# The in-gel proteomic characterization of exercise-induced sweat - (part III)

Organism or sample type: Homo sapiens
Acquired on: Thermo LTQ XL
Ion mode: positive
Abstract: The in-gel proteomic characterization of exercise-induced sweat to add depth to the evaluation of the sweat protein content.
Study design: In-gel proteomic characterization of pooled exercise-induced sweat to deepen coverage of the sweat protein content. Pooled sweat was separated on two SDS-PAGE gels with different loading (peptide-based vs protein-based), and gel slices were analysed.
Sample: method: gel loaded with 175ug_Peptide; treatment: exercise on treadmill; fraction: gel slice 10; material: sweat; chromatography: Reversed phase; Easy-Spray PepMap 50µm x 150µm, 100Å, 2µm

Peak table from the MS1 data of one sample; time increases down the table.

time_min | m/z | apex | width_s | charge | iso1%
16.44 | 421.004 | 5.1e3 | 93 | - | -
16.44 | 724.814 | 2.8e3 | 19 | - | -
16.46 | 745.786 | 2.5e3 | 34 | - | -
16.49 | 570.828 | 4.6e3 | 32 | - | -
16.49 | 726.346 | 2.8e3 | 25 | - | -
16.55 | 706.842 | 4.4e3 | 15 | - | -
16.58 | 1098.756 | 3.3e3 | 28 | - | -
16.58 | 446.888 | 3.0e3 | 22 | - | -
16.58 | 354.895 | 2.3e3 | 31 | - | -
16.61 | 442.908 | 4.6e3 | 88 | - | -
16.61 | 761.759 | 4.3e3 | 20 | - | -
16.61 | 452.882 | 3.2e3 | 12 | - | -
16.67 | 586.876 | 4.6e3 | 49 | - | -
16.67 | 860.788 | 4.2e3 | 25 | - | -
16.70 | 627.823 | 3.1e3 | 28 | - | -
16.78 | 754.806 | 6.3e3 | 35 | - | -
16.78 | 712.819 | 3.2e3 | 25 | - | -
16.86 | 747.376 | 7.4e3 | 61 | - | -
16.86 | 734.843 | 2.7e3 | 28 | - | -
16.91 | 373.900 | 4.2e3 | 181 | - | -
16.97 | 392.909 | 3.7e3 | 51 | - | -
16.97 | 614.810 | 3.4e3 | 51 | - | -
17.00 | 569.824 | 4.7e3 | 119 | - | -
17.03 | 648.290 | 6.0e3 | 53 | - | -
17.03 | 785.323 | 4.9e3 | 23 | - | -
17.08 | 357.067 | 4.6e3 | 137 | - | -
17.08 | 823.765 | 2.9e3 | 28 | - | -
17.16 | 702.866 | 3.6e3 | 54 | - | -
17.22 | 373.281 | 5.6e3 | 14 | - | -
17.24 | 746.310 | 4.8e3 | 103 | - | -
17.24 | 403.852 | 3.3e3 | 74 | - | -
17.27 | 805.364 | 5.3e3 | 155 | - | -
17.27 | 400.985 | 4.5e3 | 71 | - | -
17.35 | 610.335 | 8.9e3 | 125 | - | -
17.35 | 360.915 | 5.0e3 | 248 | - | -
17.35 | 557.831 | 4.1e3 | 14 | - | -
17.35 | 724.329 | 4.1e3 | 43 | - | -
17.42 | 587.854 | 3.8e3 | 34 | - | -
17.42 | 756.209 | 3.6e3 | 62 | - | -
17.56 | 617.356 | 6.0e3 | 115 | - | -
17.56 | 789.391 | 5.5e3 | 126 | - | -
17.56 | 390.199 | 3.0e3 | 91 | - | -
17.56 | 825.227 | 2.8e3 | 33 | - | -
17.61 | 636.206 | 9.2e3 | 134 | - | -
17.61 | 493.244 | 6.3e3 | 228 | - | -
17.61 | 484.852 | 3.3e3 | 60 | - | -
17.71 | 577.899 | 4.0e3 | 59 | - | -
17.71 | 417.245 | 3.9e3 | 23 | - | -
17.71 | 588.837 | 3.7e3 | 80 | - | -
17.81 | 537.301 | 6.2e3 | 37 | - | -
17.81 | 470.874 | 4.6e3 | 43 | - | -
17.81 | 753.420 | 4.6e3 | 115 | - | -
17.96 | 626.307 | 6.0e3 | 123 | - | -
17.96 | 819.210 | 4.7e3 | 156 | - | -
17.96 | 574.395 | 3.8e3 | 68 | - | -
17.96 | 635.197 | 3.6e3 | 112 | - | -
17.96 | 1084.472 | 3.1e3 | 92 | - | -
17.96 | 416.901 | 2.3e3 | 71 | - | -
18.11 | 454.191 | 6.9e3 | 123 | - | -
18.11 | 835.183 | 6.3e3 | 180 | - | -
18.11 | 671.764 | 3.5e3 | 104 | - | -
18.26 | 606.244 | 8.6e3 | 86 | - | -
18.26 | 373.281 | 7.5e3 | 117 | - | -
18.26 | 641.798 | 6.5e3 | 151 | - | -
18.26 | 614.224 | 5.5e3 | 88 | - | -
18.26 | 783.381 | 5.3e3 | 121 | - | -
18.26 | 626.201 | 4.9e3 | 179 | - | -
18.26 | 613.215 | 4.2e3 | 117 | - | -
18.26 | 478.283 | 3.8e3 | 168 | - | -
18.40 | 429.089 | 8.7e3 | 265 | - | -
18.40 | 774.430 | 7.8e3 | 109 | - | -
18.40 | 637.256 | 4.4e3 | 159 | - | -
18.55 | 695.269 | 8.8e3 | 123 | - | -
18.55 | 673.287 | 8.3e3 | 183 | - | -
18.55 | 515.349 | 6.9e3 | 150 | - | -
18.55 | 705.215 | 5.8e3 | 147 | - | -
18.55 | 395.263 | 4.5e3 | 116 | - | -
18.55 | 795.408 | 4.3e3 | 108 | - | -
18.70 | 478.264 | 9.2e3 | 159 | - | -
18.70 | 653.281 | 6.1e3 | 165 | - | -
18.70 | 825.227 | 5.3e3 | 141 | - | -
18.70 | 524.251 | 5.0e3 | 141 | - | -
18.84 | 580.253 | 8.6e3 | 168 | - | -
18.84 | 367.209 | 7.2e3 | 212 | - | -
18.84 | 479.255 | 6.3e3 | 79 | - | -
18.84 | 568.242 | 6.1e3 | 180 | - | -
18.84 | 616.273 | 5.7e3 | 132 | - | -
18.84 | 539.318 | 5.0e3 | 159 | - | -
18.84 | 638.255 | 4.9e3 | 144 | - | -
18.84 | 606.215 | 4.7e3 | 192 | - | -
18.84 | 1282.589 | 3.5e3 | 88 | - | -
18.84 | 442.907 | 3.2e3 | 127 | - | -
18.84 | 536.251 | 3.2e3 | 53 | - | -
18.84 | 547.841 | 3.1e3 | 53 | - | -
18.99 | 590.223 | 7.4e3 | 191 | - | -
18.99 | 717.353 | 6.6e3 | 165 | - | -
18.99 | 380.227 | 4.4e3 | 106 | - | -
18.99 | 567.254 | 2.7e3 | 123 | - | -
19.14 | 803.245 | 7.1e3 | 183 | - | -
19.14 | 365.149 | 6.7e3 | 88 | - | -
